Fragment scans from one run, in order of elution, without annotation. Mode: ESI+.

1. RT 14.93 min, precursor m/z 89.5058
BEGIN PEAKS
	(77.997,12)
	(86.006,13)
	(87.003,100)
END PEAKS

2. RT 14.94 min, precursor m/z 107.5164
BEGIN PEAKS
	(75.008,27)
	(76.998,11)
	(84.014,13)
	(84.064,14)
	(86.004,92)
	(87.001,10)
	(93.019,100)
	(95.010,66)
	(96.010,13)
	(102.022,9)
END PEAKS

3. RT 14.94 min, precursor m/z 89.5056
BEGIN PEAKS
	(77.997,18)
	(86.005,14)
	(87.003,100)
END PEAKS

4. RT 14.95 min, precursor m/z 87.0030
BEGIN PEAKS
	(77.997,18)
	(81.934,1)
	(82.994,3)
	(84.014,1)
	(84.074,1)
	(84.959,8)
	(87.003,100)
END PEAKS

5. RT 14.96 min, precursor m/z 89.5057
BEGIN PEAKS
	(77.997,14)
	(82.996,5)
	(86.007,9)
	(87.003,100)
	(88.003,5)
END PEAKS

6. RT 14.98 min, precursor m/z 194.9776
BEGIN PEAKS
	(111.985,11)
	(132.958,23)
	(142.953,11)
	(148.989,36)
	(150.968,16)
	(155.974,71)
	(164.986,31)
	(172.978,17)
	(173.985,100)
	(192.979,91)
END PEAKS

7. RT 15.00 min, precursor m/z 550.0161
BEGIN PEAKS
	(115.961,8)
	(133.968,8)
	(247.935,7)
	(250.911,8)
	(433.948,6)
	(526.508,15)
	(526.994,100)
	(527.498,33)
	(528.986,7)
	(536.992,5)
END PEAKS

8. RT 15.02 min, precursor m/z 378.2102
BEGIN PEAKS
	(111.981,12)
	(200.028,11)
	(228.955,11)
	(333.174,26)
	(335.172,32)
	(337.183,54)
	(338.176,11)
	(353.204,18)
	(355.195,100)
	(356.199,32)
END PEAKS

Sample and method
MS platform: maXis
Run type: blank
Title: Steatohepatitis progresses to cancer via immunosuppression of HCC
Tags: HCC, NAFLD, NASH
